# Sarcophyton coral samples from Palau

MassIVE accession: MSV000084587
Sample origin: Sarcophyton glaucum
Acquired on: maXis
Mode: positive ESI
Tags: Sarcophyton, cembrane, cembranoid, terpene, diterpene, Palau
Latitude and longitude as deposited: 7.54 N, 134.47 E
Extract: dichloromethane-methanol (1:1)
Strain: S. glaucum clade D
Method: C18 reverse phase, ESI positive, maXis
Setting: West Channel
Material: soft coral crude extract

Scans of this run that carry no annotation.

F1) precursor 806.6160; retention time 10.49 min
Peak m/z: 806.6146 804.6064 803.6258 184.0513
abundance: 999 7 12 7

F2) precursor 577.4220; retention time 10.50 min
Peak m/z: 577.4213 575.4083 340.1859 339.1828 325.1997 323.1831 322.1755 321.1717 243.1224 189.0702 173.0741 164.0554 163.0516 137.1058 135.0525 121.0716 95.0525 81.0352
abundance: 999 22 16 68 9 13 17 56 7 8 9 8 39 14 9 8 12 15

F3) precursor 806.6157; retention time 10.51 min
Peak m/z: 806.6152 804.6112 803.6215 738.5736 496.3203 184.0504
abundance: 999 6 10 6 5 6

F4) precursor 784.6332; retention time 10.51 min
Peak m/z: 767.6248 766.6214 605.5673 604.5653 588.5686 587.5578 586.5547 425.3764 424.3722 406.3601 394.3609 329.3128 328.3112 294.2671 277.2562 276.2545 259.2264 147.0907
abundance: 64 113 79 171 93 139 320 52 134 41 63 61 175 115 192 999 156 35

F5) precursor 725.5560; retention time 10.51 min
Peak m/z: 725.5563 723.5438 722.5518 686.4368 685.4372 607.3903 593.5096 471.3129 470.3131 469.3103 337.2624
abundance: 999 28 23 25 60 13 21 14 96 377 12

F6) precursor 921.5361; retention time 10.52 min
Peak m/z: 921.5344 646.2354 645.2311 644.2358 643.2313 642.2232 628.2228 627.2149 626.2189 625.2184 607.2529 585.2147 584.2146 583.2094 565.1949 369.1849
abundance: 347 130 417 364 999 151 35 126 152 326 35 35 55 83 30 33

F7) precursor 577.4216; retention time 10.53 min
Peak m/z: 577.4217 575.4594 575.4097 340.1861 339.1834 325.2029 324.1900 323.1872 322.1758 321.1711 243.1207 173.0724 163.0518 159.0936 149.0347 137.1057 95.0522 81.0348
abundance: 999 8 14 15 75 22 12 80 18 66 9 13 50 9 11 18 11 19

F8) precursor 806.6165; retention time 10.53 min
Peak m/z: 806.6158 804.6995 804.6072 803.6199 803.5756 802.6387 739.5777 738.5661 615.5521 482.3314 255.1938 210.1654 184.0552 165.0662
abundance: 999 7 13 17 14 9 22 41 5 6 5 11 5 15

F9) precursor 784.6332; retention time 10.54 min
Peak m/z: 767.6234 766.6298 725.5662 605.5644 604.5663 588.5740 587.5563 586.5584 424.3713 329.3158 328.3099 294.2649 277.2580 276.2545 260.2291 259.2264 247.2244 184.0506
abundance: 73 121 56 81 171 93 186 367 117 55 203 106 229 999 53 171 62 52

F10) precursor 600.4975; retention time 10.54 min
Peak m/z: 598.4496 597.4470 553.4258 541.4563 377.2964 345.2293 343.2169 341.1974 317.1950 303.2197 299.1896 197.1129 191.0861 161.1080 157.0792 123.0150 119.0558 95.0544
abundance: 908 809 371 892 357 403 999 445 428 490 406 371 401 353 410 344 467 467

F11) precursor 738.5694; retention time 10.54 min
Peak m/z: 738.5693 736.5502 735.5317 735.4803 664.5291 616.5517 615.5464 614.5471 483.3266 482.3229 421.3196 408.2818 361.2625 359.3019 358.2995 315.1823 206.1339 137.1063
abundance: 999 37 46 41 39 47 113 379 73 295 29 37 33 59 180 56 27 24

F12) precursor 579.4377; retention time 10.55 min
Peak m/z: 579.4359 577.4206 339.1839 325.2007 324.1898 323.1872 321.1716
abundance: 463 460 47 153 214 999 33

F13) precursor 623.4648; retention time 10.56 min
Peak m/z: 623.4639 621.4407 620.5323 563.4464 558.0170 541.0067 540.0059 477.9846 475.9894 455.9878 415.9671 413.9706 393.9653 364.2848 363.2757 351.9494 339.1880 331.9448
abundance: 999 70 161 39 68 61 245 103 71 59 42 43 44 53 45 37 55 37

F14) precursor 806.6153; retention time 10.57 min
Peak m/z: 806.6150 804.6760 804.6143 803.5992 802.6978 802.6437 739.5718 738.5696 403.2378 393.1856 360.1992 255.1026 224.1846 184.0542 173.1305 165.0689 125.0687 123.0134
abundance: 999 46 60 69 18 21 46 65 19 20 18 17 21 32 23 41 20 21

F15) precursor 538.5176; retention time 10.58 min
Peak m/z: 536.6126 283.2679 282.2663 266.2606 265.2578 264.2543 252.2530
abundance: 42 36 144 30 208 999 127

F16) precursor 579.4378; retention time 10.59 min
Peak m/z: 579.4390 577.4221 577.3586 432.3473 339.1809 327.2203 326.2045 325.2046 324.1919 323.1862 267.2519 251.1087 237.0931 221.0990 209.0599 196.0721 163.0511 95.0529
abundance: 999 818 85 67 95 56 85 422 92 498 53 59 70 58 55 108 113 53

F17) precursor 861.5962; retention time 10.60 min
Peak m/z: 861.5961 859.6611 859.6217 858.5922 829.5737 797.5280 585.2984 584.2950 583.2885 582.2848 568.2594 567.2733 560.5034 551.2618 535.2416 531.4356 496.2410 163.0531
abundance: 999 82 53 39 27 27 61 121 473 187 36 38 25 40 22 25 23 30

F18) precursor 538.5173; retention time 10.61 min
Peak m/z: 536.6163 283.2682 282.2660 265.2570 264.2537 252.2537
abundance: 44 38 194 197 999 121

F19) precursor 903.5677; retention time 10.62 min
Peak m/z: 903.5695 886.5643 885.5581 627.2744 626.2670 625.2663 624.2657 608.2571 607.2579 606.2463 581.2719 566.2473 565.2458 539.2600 538.2551 537.2482 521.2592 503.2389
abundance: 957 157 295 76 380 999 87 82 229 85 128 173 285 150 375 205 72 70

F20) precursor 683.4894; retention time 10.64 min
Peak m/z: 683.4880 681.5248 680.5270 623.4624 617.5296 616.5291 445.2532 428.2451 427.2438 425.2836 424.2780 400.2457 399.2446 383.2497 367.2153 360.2807 339.2216 275.1167
abundance: 999 230 526 52 58 145 67 39 50 53 207 225 894 215 47 68 107 47

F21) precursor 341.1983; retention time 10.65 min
Peak m/z: 341.1995 339.1837 274.1281 255.0916 235.1095 225.0861 209.0588 206.0730 193.0626 191.0473 183.0385 181.0646 123.0117 81.0338
abundance: 999 390 55 58 84 70 123 57 69 74 79 94 65 56

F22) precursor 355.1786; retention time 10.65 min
Peak m/z: 355.1815 339.1829 295.1336 223.0748 181.0609 137.0316 121.0366
abundance: 999 51 51 106 135 57 85

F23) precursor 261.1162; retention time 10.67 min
Peak m/z: 261.1157 217.0244 119.0529
abundance: 999 46 45

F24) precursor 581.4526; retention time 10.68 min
Peak m/z: 581.4505 579.4359 579.3079 578.6522 578.5880 538.4644 537.4626 515.4370 328.2221 327.2190 325.2036 324.1898 323.1865 323.1282 282.2657 269.1765 181.0620 123.0124
abundance: 999 352 68 47 83 39 141 90 84 303 185 47 214 44 39 82 44 39

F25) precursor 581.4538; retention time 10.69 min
Peak m/z: 581.4523 579.5851 579.5117 579.4365 579.3508 579.3076 578.6624 578.5850 538.4651 537.4614 515.4373 335.1717 327.2182 325.2047 324.1877 323.1880 251.1135 177.0673
abundance: 999 87 49 440 122 77 66 98 63 96 83 56 224 105 84 382 55 63

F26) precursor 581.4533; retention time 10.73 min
Peak m/z: 581.4532 579.6699 579.5873 579.4392 579.3683 579.3168 578.5907 578.4293 535.4398 329.1963 327.2181 325.2038 323.1856 296.3227 251.1101 237.0920 179.0818 123.0130
abundance: 999 52 58 567 40 70 46 41 46 42 102 66 114 35 37 36 34 51

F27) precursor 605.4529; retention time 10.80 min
Peak m/z: 605.4532 603.4947 603.4067 603.3601 602.5616 543.4662 348.2774 347.2439 347.2134 340.1849 339.1814 327.2219 324.1905 323.1866 322.1741 321.1727 177.0669 107.0547
abundance: 999 44 18 7 23 8 14 9 8 8 16 9 8 13 25 106 7 7

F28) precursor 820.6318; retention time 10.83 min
Peak m/z: 820.6315 818.7062 818.6083 817.7000 817.6124 761.5359 760.5353 759.5256 753.5380 635.5392 613.5599 539.2629 349.1542 184.0520 104.0749
abundance: 999 8 37 10 27 8 15 14 6 5 7 8 10 9 6

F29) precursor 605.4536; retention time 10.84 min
Peak m/z: 605.4550 603.4938 603.4080 602.5525 602.5060 545.4913 544.4740 543.4678 350.1462 348.2779 347.2433 337.2610 325.2058 323.1866 321.1707 224.1078 180.1243 123.0107
abundance: 999 351 98 149 56 40 42 49 43 62 49 57 44 41 89 46 52 47

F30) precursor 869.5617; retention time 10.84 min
Peak m/z: 869.5619 867.6926 867.6392 866.6538 685.6187 594.2759 593.2731 592.2633 591.2599 534.2570 533.2527 355.1740 104.0745
abundance: 999 42 29 21 19 73 218 223 544 22 87 20 27

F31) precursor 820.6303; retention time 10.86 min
Peak m/z: 820.6315 818.6978 818.6126 817.6032 763.5313 760.5372 759.5270 635.5396 624.5765 614.5487 613.5370 383.3591 349.1561 329.1498 279.1024 237.0941 197.0577 184.0494
abundance: 999 31 77 46 13 37 48 14 19 13 12 16 25 12 13 13 15 22

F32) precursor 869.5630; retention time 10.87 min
Peak m/z: 869.5615 867.6459 595.2795 594.2764 593.2741 592.2669 591.2582 535.2563 534.2565 533.2546
abundance: 666 70 60 328 999 475 363 53 145 327

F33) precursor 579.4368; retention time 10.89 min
Peak m/z: 579.4357 577.4526 577.4231 577.3562 576.4149 561.4273 513.4240 325.2032 323.1895 319.1729 295.1011 283.1954 237.0942 197.0747 196.0730 157.0675 145.0726 119.0552
abundance: 999 32 22 33 33 39 41 22 46 24 25 32 20 27 48 21 21 24

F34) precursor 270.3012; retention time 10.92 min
Peak m/z: 270.3009 226.2336 212.0902 204.0487 187.2074 186.2002 184.1852 158.1616 128.1127 123.0538 102.9865 102.0956 86.0627
abundance: 999 123 23 24 32 375 41 32 25 28 23 56 32

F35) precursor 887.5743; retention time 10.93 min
Peak m/z: 887.5744 870.5662 869.5624 611.2795 610.2715 609.2701 608.2638 593.2659 592.2641 591.2603 590.2571 559.2326 550.2474 549.2471 548.2422 531.2357
abundance: 262 72 96 50 175 484 132 77 378 999 33 82 32 83 42 114

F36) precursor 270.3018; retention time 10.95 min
Peak m/z: 270.3007 254.2367 227.2374 226.2350 213.1447 204.0386 195.0704 187.2028 186.2000 117.0402 102.0970
abundance: 999 31 45 145 30 17 18 51 333 22 23

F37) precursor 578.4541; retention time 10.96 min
Peak m/z: 578.4523 197.0784 196.0742
abundance: 590 137 999

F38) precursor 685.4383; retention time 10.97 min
Peak m/z: 685.4379 683.6050 683.5363 683.4483 683.3854 683.3440 682.5967 426.2458 399.1580 381.1788 369.1918 337.1451 313.1570 309.1200 239.0717 237.0928 209.0597
abundance: 999 14 13 7 8 8 8 9 5 5 8 7 6 6 5 9 8

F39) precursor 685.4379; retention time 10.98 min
Peak m/z: 685.4378 683.5934
abundance: 999 7

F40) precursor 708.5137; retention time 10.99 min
Peak m/z: 708.5120 665.4626 664.4600 663.4562 609.4012 608.3960 607.3917 553.3352 552.3314 551.3273 497.2723 496.2674 495.2631 440.2008 439.1989
abundance: 41 113 393 907 99 485 954 69 391 999 45 307 864 38 132

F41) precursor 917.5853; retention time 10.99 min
Peak m/z: 917.5851 887.5619 886.5621 885.5542 799.5599 641.2905 640.2864 639.2820 608.2608 607.2560 606.2456 580.2629 579.2600 565.2427 553.2745 552.2700 521.2545 503.2390
abundance: 999 102 263 412 84 75 226 669 124 231 96 250 349 137 52 108 52 84

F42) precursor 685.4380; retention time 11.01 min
Peak m/z: 685.4381
abundance: 999

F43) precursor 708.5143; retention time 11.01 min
Peak m/z: 665.4610 664.4575 663.4546 609.3967 608.3951 607.3912 553.3339 552.3306 551.3272 497.2707 496.2664 495.2637 440.2010 439.1982
abundance: 82 364 779 79 424 941 82 383 999 46 253 823 36 131

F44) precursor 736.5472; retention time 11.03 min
Peak m/z: 736.5565 734.5564 733.8419 733.5541 695.5034 672.5496 669.5433 663.4507 607.3912 480.3051 416.3162 394.1706 333.1996 331.1805 223.1174 123.0141 75.0654 74.0602
abundance: 459 70 59 74 59 66 62 86 77 115 73 55 59 185 51 51 52 999

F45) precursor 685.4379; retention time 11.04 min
Peak m/z: 685.4375
abundance: 999

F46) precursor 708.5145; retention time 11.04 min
Peak m/z: 708.5146 665.4617 664.4581 663.4550 609.3984 608.3955 607.3912 553.3347 552.3308 551.3271 497.2712 496.2660 495.2628 440.2023 439.1979
abundance: 32 82 363 743 90 414 944 73 407 999 40 270 840 33 145

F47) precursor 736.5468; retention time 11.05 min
Peak m/z: 736.5504 734.6236 734.5405 733.6423 733.5704 673.5710 672.5524 663.4525 551.3309 480.3045 425.2088 417.3039 416.3083 349.2614 331.1754 123.0110 75.0651 74.0601
abundance: 713 75 173 74 82 70 139 65 112 93 58 111 111 70 95 66 74 999

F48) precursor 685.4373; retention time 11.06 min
Peak m/z: 685.4370
abundance: 999

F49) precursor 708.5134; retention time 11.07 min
Peak m/z: 665.4619 664.4585 663.4538 609.3962 608.3937 607.3909 553.3335 552.3306 551.3267 497.2683 496.2672 495.2621 440.2023 439.1972
abundance: 77 297 639 73 402 863 83 368 999 58 284 831 33 166

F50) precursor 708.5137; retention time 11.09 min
Peak m/z: 708.5137 705.5478 665.4579 664.4583 663.4565 609.3990 608.3945 607.3902 553.3350 552.3301 551.3271 497.2763 496.2640 495.2641 440.1982 439.1971
abundance: 37 34 82 330 660 58 313 949 80 323 999 37 305 879 46 180

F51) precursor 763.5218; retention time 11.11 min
Peak m/z: 763.5321 761.6401 761.5818 761.5187 760.5959 759.6107 707.4974 559.5108 383.3575 377.2233 295.1388 291.1450 196.0786 184.0525 135.0894 102.0952 102.0415 101.0390
abundance: 92 148 168 67 217 55 51 49 46 126 64 67 58 82 61 211 70 999

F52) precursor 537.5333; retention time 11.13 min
Peak m/z: 300.2954 299.2941 283.2698 282.2659 281.2821
abundance: 44 207 202 999 179

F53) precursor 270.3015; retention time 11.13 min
Peak m/z: 270.3019 227.2263 226.2367 187.2037 186.2016 170.1676 102.0943 100.0806
abundance: 999 29 110 24 255 14 15 23

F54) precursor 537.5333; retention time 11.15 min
Peak m/z: 300.2968 299.2925 284.2743 283.2688 282.2658 281.2812
abundance: 31 174 32 168 999 140

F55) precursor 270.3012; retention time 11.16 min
Peak m/z: 270.3009 267.1508 254.2359 230.1223 226.2356 187.2009 186.2000 184.1879 114.0972
abundance: 999 18 33 27 97 27 323 37 32

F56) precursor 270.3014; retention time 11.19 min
Peak m/z: 270.3003 268.2468 226.2351 213.1409 187.2024 186.2002 117.0391 102.0951 85.0668
abundance: 999 20 103 27 51 415 20 32 32

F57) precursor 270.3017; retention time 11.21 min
Peak m/z: 270.3011 254.2337 231.1244 230.1187 227.2410 226.2340 187.2010 186.1997 184.1840 135.0886 114.1007 102.0958
abundance: 999 18 21 19 26 70 73 330 31 17 33 34

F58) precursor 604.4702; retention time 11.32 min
Peak m/z: 604.4706 602.5873 602.5275 602.4773 602.4026 601.5647 601.4962 601.4196 379.1601 329.1488 323.1349 305.1302 275.1091 251.1083 247.1124 222.0911 196.0750 123.0516
abundance: 839 40 53 52 42 53 134 45 41 40 46 52 40 43 42 48 999 43

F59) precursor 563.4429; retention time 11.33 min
Peak m/z: 563.4434 561.5222 561.3858 561.2970 561.2433 560.5230 560.4768 405.1826 311.1318 310.2103 309.2072 307.1905 282.2721 265.2626 264.2553 249.0924 193.0647 85.0585
abundance: 999 145 70 24 22 346 57 24 30 27 93 71 39 44 211 23 31 24

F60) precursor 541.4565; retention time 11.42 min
Peak m/z: 541.4568 539.3160 539.2701 319.1415 311.2830 300.3137 295.1403 283.2696 282.2678 267.1149 264.2546 256.2476 226.9286 197.0574 181.0644 179.0862 124.0567 123.0134
abundance: 999 24 15 14 23 21 33 28 30 16 24 17 14 18 21 19 19 15
